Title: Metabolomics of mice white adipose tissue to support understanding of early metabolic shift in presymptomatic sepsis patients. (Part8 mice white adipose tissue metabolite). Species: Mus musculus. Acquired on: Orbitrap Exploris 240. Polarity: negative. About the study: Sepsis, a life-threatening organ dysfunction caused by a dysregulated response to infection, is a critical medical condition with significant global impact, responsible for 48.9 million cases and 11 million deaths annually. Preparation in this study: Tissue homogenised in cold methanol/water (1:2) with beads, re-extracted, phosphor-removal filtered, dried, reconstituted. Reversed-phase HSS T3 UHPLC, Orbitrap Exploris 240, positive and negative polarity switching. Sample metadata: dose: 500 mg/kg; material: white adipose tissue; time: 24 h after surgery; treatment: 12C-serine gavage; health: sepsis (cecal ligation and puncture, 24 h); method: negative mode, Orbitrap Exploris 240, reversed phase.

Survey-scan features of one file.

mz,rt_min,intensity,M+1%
439.888,8.20,5.7e4,-
212.882,8.20,5.4e4,-
446.161,8.20,5.0e4,-
295.138,8.20,4.9e4,-
178.904,8.20,4.6e4,-
189.940,8.20,3.3e4,-
507.876,8.20,3.2e4,-
102.933,8.21,7.1e4,-
754.740,8.21,6.6e4,-
738.767,8.21,4.6e4,-
227.902,8.21,4.0e4,-
355.849,8.21,3.5e4,-
290.890,8.21,3.1e4,-
242.082,8.22,4.9e4,-
188.888,8.22,4.1e4,-
756.740,8.22,4.0e4,-
256.867,8.22,3.4e4,-
305.870,8.22,3.2e4,-
182.902,8.22,3.0e4,-
380.922,8.22,2.9e4,-
176.949,8.22,2.6e4,-
673.742,8.22,2.6e4,-
143.932,8.24,4.9e4,-
437.221,8.24,3.8e4,-
344.864,8.24,3.3e4,-
185.875,8.24,2.9e4,-
494.816,8.24,2.9e4,-
466.816,8.25,8.6e4,-
440.886,8.25,6.9e4,-
156.895,8.25,4.5e4,-
126.874,8.25,3.9e4,-
778.711,8.25,3.3e4,-
209.919,8.25,3.3e4,-
519.778,8.25,3.0e4,-
159.008,8.25,2.8e4,-
346.863,8.26,4.5e4,-
458.862,8.26,4.4e4,-
484.834,8.26,4.3e4,-
89.941,8.26,3.4e4,-
488.779,8.26,3.4e4,-
187.873,8.26,3.3e4,-
136.906,8.26,3.2e4,-
216.883,8.27,8.2e4,-
162.893,8.27,6.5e4,-
486.786,8.27,5.3e4,-
343.893,8.27,4.5e4,-
171.879,8.27,4.4e4,-
274.960,8.27,2.9e4,-
337.876,8.27,2.7e4,-
456.005,8.28,1.4e5,-
396.891,8.28,8.9e4,-
525.988,8.28,7.2e4,-
592.836,8.28,7.1e4,-
310.857,8.28,5.9e4,-
384.935,8.28,5.4e4,-
393.894,8.28,4.9e4,-
452.923,8.28,3.8e4,-
483.791,8.28,2.8e4,-
480.793,8.28,2.7e4,-
582.881,8.28,2.7e4,-
538.801,8.28,2.7e4,-
102.934,8.29,7.1e4,-
406.847,8.29,6.7e4,-
318.872,8.29,3.8e4,-
511.818,8.29,3.4e4,-
375.843,8.30,6.5e4,-
172.894,8.30,5.5e4,-
530.792,8.30,4.5e4,-
248.922,8.30,3.7e4,-
576.862,8.30,3.6e4,-
594.838,8.30,3.1e4,-
302.874,8.30,3.1e4,-
187.842,8.30,2.8e4,-
336.846,8.30,2.8e4,-
220.896,8.31,9.2e4,-
257.176,8.31,5.2e4,-
394.817,8.31,4.3e4,-
477.778,8.31,3.2e4,-
330.827,8.31,3.1e4,-
299.824,8.31,3.0e4,-
203.074,8.31,3.0e4,-
488.808,8.31,2.9e4,-
548.798,8.32,6.2e4,-
338.873,8.32,3.6e4,-
532.789,8.32,3.5e4,-
149.004,8.32,3.2e4,-
392.894,8.32,3.1e4,-
174.865,8.32,2.8e4,-
533.808,8.32,2.8e4,-
191.932,8.33,6.4e4,-
497.850,8.33,5.3e4,-
112.988,8.33,4.8e4,-
184.890,8.33,4.4e4,-
508.874,8.33,4.3e4,-
672.780,8.33,3.4e4,-
251.915,8.33,2.9e4,-
443.831,8.35,1.2e5,-
233.861,8.35,8.8e4,-
160.976,8.35,4.8e4,-
616.767,8.35,4.1e4,-
288.936,8.35,3.7e4,-
793.691,8.35,3.5e4,-
119.033,8.35,3.2e4,-
265.877,8.35,2.7e4,-
324.846,8.35,2.6e4,-
163.847,8.36,1.2e5,-
161.850,8.36,1.2e5,-
223.901,8.36,1.2e5,-
163.897,8.36,1.0e5,-
183.856,8.36,5.1e4,-
93.909,8.36,4.8e4,-
505.801,8.36,4.8e4,-
489.825,8.36,4.2e4,-
227.901,8.36,4.1e4,-
126.874,8.36,3.9e4,-
83.931,8.36,3.6e4,-
181.908,8.36,3.5e4,-
132.923,8.36,3.4e4,-
312.172,8.36,3.2e4,-
219.951,8.37,9.2e4,-
102.934,8.37,8.1e4,-
245.887,8.37,7.8e4,-
670.780,8.37,7.3e4,-
146.935,8.37,6.3e4,-
199.887,8.37,5.7e4,-
204.018,8.37,5.0e4,-
766.694,8.37,3.6e4,-
414.851,8.37,3.4e4,-
124.891,8.37,3.3e4,-
673.743,8.37,3.2e4,-
582.881,8.37,2.6e4,-
173.909,8.38,8.7e4,-
478.777,8.38,5.4e4,-
224.909,8.38,4.9e4,-
468.816,8.38,3.8e4,-
319.890,8.38,3.7e4,-
321.872,8.38,3.4e4,-
202.929,8.38,3.4e4,-
538.826,8.38,3.4e4,-
333.864,8.38,3.1e4,-
860.677,8.38,3.1e4,-
481.793,8.38,2.6e4,-
262.858,8.38,2.6e4,-
205.883,8.39,6.2e4,-
187.889,8.39,4.9e4,-
204.897,8.39,3.8e4,-
519.778,8.39,3.6e4,-
100.953,8.39,3.0e4,-
728.811,8.39,2.9e4,-
102.957,8.39,2.7e4,-
533.774,8.40,9.1e4,-
325.907,8.40,4.4e4,-
263.866,8.40,3.8e4,-
417.849,8.40,3.2e4,-
105.017,8.40,3.0e4,-
790.695,8.40,3.0e4,-
141.936,8.40,2.9e4,-
312.851,8.41,9.0e4,-
226.966,8.41,8.4e4,-
526.851,8.41,6.1e4,-
163.978,8.41,4.6e4,-
579.813,8.41,3.7e4,-
630.764,8.41,3.4e4,-
130.984,8.41,3.3e4,-
152.978,8.41,3.2e4,-
439.837,8.41,2.8e4,-
437.222,8.42,4.5e4,-
573.789,8.42,3.5e4,-
164.895,8.42,3.0e4,-
286.051,8.43,8.4e4,-
145.923,8.43,7.3e4,-
216.864,8.43,7.0e4,-
212.921,8.43,6.2e4,-
158.939,8.43,3.8e4,-
218.952,8.43,3.8e4,-
216.870,8.43,3.5e4,-
407.879,8.43,3.5e4,-
292.883,8.43,2.8e4,-
193.857,8.44,5.8e4,-
165.844,8.44,3.8e4,-
314.848,8.44,3.4e4,-
221.842,8.44,3.4e4,-
330.899,8.44,3.3e4,-
660.824,8.46,4.2e4,-
240.855,8.46,3.1e4,-
538.802,8.46,2.6e4,-
174.908,8.47,8.6e4,-
276.896,8.47,3.9e4,-
299.234,8.48,8.3e4,-
305.861,8.48,3.9e4,-
398.887,8.48,3.8e4,-
341.804,8.48,3.4e4,-
515.823,8.48,3.3e4,-
182.902,8.48,3.0e4,-
141.868,8.48,3.0e4,-
141.913,8.49,5.1e4,-
523.775,8.49,5.0e4,-
288.936,8.49,3.3e4,-
146.884,8.49,3.0e4,-
189.940,8.49,3.0e4,-
618.736,8.49,2.8e4,-
387.287,8.50,6.3e4,-
206.855,8.50,5.1e4,-
617.767,8.50,4.5e4,-
608.735,8.50,4.3e4,-
209.919,8.50,3.8e4,-
157.863,8.50,3.2e4,-
344.864,8.50,2.7e4,-
594.838,8.50,2.6e4,-
303.913,8.51,1.4e5,-
186.904,8.51,1.2e5,-
293.885,8.51,1.1e5,-
384.161,8.51,1.0e5,-
213.873,8.51,8.9e4,-
130.937,8.51,8.7e4,-
200.859,8.51,8.4e4,-
212.911,8.51,8.3e4,-
219.950,8.51,7.4e4,-
121.905,8.51,6.3e4,-
183.856,8.51,5.4e4,-
302.912,8.51,5.2e4,-
174.926,8.51,4.4e4,-
150.876,8.52,1.4e5,-
214.867,8.52,1.1e5,-
122.894,8.52,1.1e5,-
401.123,8.52,1.0e5,-
123.878,8.52,9.6e4,-
209.834,8.52,9.2e4,-
281.903,8.52,7.2e4,-
530.867,8.52,6.0e4,-
479.066,8.52,5.7e4,-
411.078,8.52,5.4e4,-
514.893,8.52,5.3e4,-
198.932,8.52,5.2e4,-
184.856,8.52,5.0e4,-
260.917,8.52,4.9e4,-
256.867,8.52,3.9e4,-
173.876,8.52,3.5e4,-
284.878,8.52,2.9e4,-
378.918,8.53,9.8e4,-
205.014,8.53,7.1e4,-
615.042,8.53,4.6e4,-
199.894,8.53,3.6e4,-
204.974,8.53,2.9e4,-
234.932,8.53,2.7e4,-
195.874,8.54,1.0e5,-
230.843,8.54,9.6e4,-
190.888,8.54,5.7e4,-
165.933,8.54,5.5e4,-
159.008,8.54,3.2e4,-
462.805,8.56,9.0e4,-
271.874,8.56,3.7e4,-
174.865,8.56,3.4e4,-
790.696,8.56,3.3e4,-
314.848,8.56,3.0e4,-
126.905,8.56,2.9e4,-
100.953,8.56,2.9e4,-
227.887,8.56,2.6e4,-
328.827,8.57,1.2e5,-
511.071,8.57,6.3e4,-
194.924,8.57,5.9e4,-
106.944,8.57,3.9e4,-
402.851,8.57,3.3e4,-
451.808,8.57,3.3e4,-
192.890,8.57,3.2e4,-
306.859,8.57,2.8e4,-
261.901,8.57,2.8e4,-
242.887,8.58,8.3e4,-
178.911,8.58,6.4e4,-
269.877,8.58,5.1e4,-
443.083,8.58,4.9e4,-
604.792,8.58,4.4e4,-
647.046,8.58,3.9e4,-
149.004,8.58,3.8e4,-
394.817,8.58,3.8e4,-
104.929,8.58,3.6e4,-
860.677,8.58,2.7e4,-
382.131,8.59,6.7e4,-
209.923,8.59,6.7e4,-
158.939,8.59,3.1e4,-
450.841,8.59,2.9e4,-
261.881,8.59,2.9e4,-
501.116,8.59,2.8e4,-
175.910,8.60,6.1e4,-
235.858,8.60,5.7e4,-
433.128,8.60,5.4e4,-
593.796,8.60,5.3e4,-
362.941,8.60,4.9e4,-
222.901,8.60,4.9e4,-
309.153,8.60,4.2e4,-
474.192,8.60,3.6e4,-
616.768,8.60,3.4e4,-
406.862,8.60,3.3e4,-
390.874,8.60,3.0e4,-
190.934,8.61,7.4e4,-
534.781,8.61,5.8e4,-
347.841,8.61,3.2e4,-
656.715,8.62,7.0e4,-
233.155,8.62,5.1e4,-
179.903,8.62,3.5e4,-
488.807,8.62,3.4e4,-
414.851,8.62,3.2e4,-
488.779,8.62,3.1e4,-
131.951,8.63,8.9e4,-
484.790,8.63,8.6e4,-
316.875,8.63,8.0e4,-
136.902,8.63,5.9e4,-
257.920,8.63,5.4e4,-
103.920,8.63,5.3e4,-
136.984,8.63,4.7e4,-
517.779,8.63,4.1e4,-
266.896,8.63,4.1e4,-
246.908,8.63,3.7e4,-
180.919,8.63,2.7e4,-
305.910,8.63,2.7e4,-
219.951,8.64,8.3e4,-
102.934,8.64,8.1e4,-
446.906,8.64,5.8e4,-
497.850,8.64,4.8e4,-
330.827,8.64,3.8e4,-
355.850,8.64,3.7e4,-
468.816,8.64,3.6e4,-
481.792,8.64,2.8e4,-
536.805,8.65,7.0e4,-
586.818,8.65,5.6e4,-
171.886,8.65,5.1e4,-
233.890,8.65,4.1e4,-
541.824,8.65,4.1e4,-
617.768,8.65,3.6e4,-
573.789,8.65,3.5e4,-
611.717,8.65,3.0e4,-
494.815,8.65,3.0e4,-
218.868,8.65,2.6e4,-
271.893,8.66,7.6e4,-
207.976,8.66,5.9e4,-
349.903,8.66,4.5e4,-
654.805,8.66,4.4e4,-
346.863,8.66,4.0e4,-
133.904,8.66,3.7e4,-
480.811,8.66,3.6e4,-
89.005,8.66,3.1e4,-
141.868,8.66,2.6e4,-
402.851,8.66,2.6e4,-
180.906,8.68,1.1e5,-
223.901,8.68,9.1e4,-
353.849,8.68,7.3e4,-
324.835,8.68,6.2e4,-
289.895,8.68,5.8e4,-
619.767,8.68,5.6e4,-
624.707,8.68,4.3e4,-
174.951,8.68,3.7e4,-
127.942,8.68,3.7e4,-
128.871,8.68,3.4e4,-
452.923,8.68,3.4e4,-
768.692,8.68,2.9e4,-
240.872,8.69,1.3e5,-
114.918,8.69,1.1e5,-
134.895,8.69,7.9e4,-
488.829,8.69,7.8e4,-
191.860,8.69,7.1e4,-
283.856,8.69,7.0e4,-
228.908,8.69,6.4e4,-
237.873,8.69,5.3e4,-
295.882,8.69,4.6e4,-
410.812,8.69,4.6e4,-
507.876,8.69,4.3e4,-
83.931,8.69,4.2e4,-
357.922,8.69,4.0e4,-
327.906,8.69,3.6e4,-
338.873,8.69,3.5e4,-
176.949,8.69,3.4e4,-
426.103,8.69,3.3e4,-
384.874,8.69,3.2e4,-
342.825,8.69,2.7e4,-
352.853,8.70,1.2e5,-
238.937,8.70,1.2e5,-
420.841,8.70,1.2e5,-
458.161,8.70,1.1e5,-
529.802,8.70,9.2e4,-
448.132,8.70,8.8e4,-
219.950,8.70,8.4e4,-
170.910,8.70,8.3e4,-
601.762,8.70,7.9e4,-
146.931,8.70,5.9e4,-
324.881,8.70,5.4e4,-
161.894,8.70,5.3e4,-
88.933,8.70,4.8e4,-
496.790,8.70,4.7e4,-
276.874,8.70,4.5e4,-
669.749,8.70,4.2e4,-
342.854,8.70,4.2e4,-
515.823,8.70,4.0e4,-
89.941,8.70,3.1e4,-
679.706,8.70,3.0e4,-
176.910,8.71,1.3e5,-
525.808,8.71,7.3e4,-
511.829,8.71,6.5e4,-
589.762,8.71,6.1e4,-
724.703,8.71,5.8e4,-
130.984,8.71,3.8e4,-
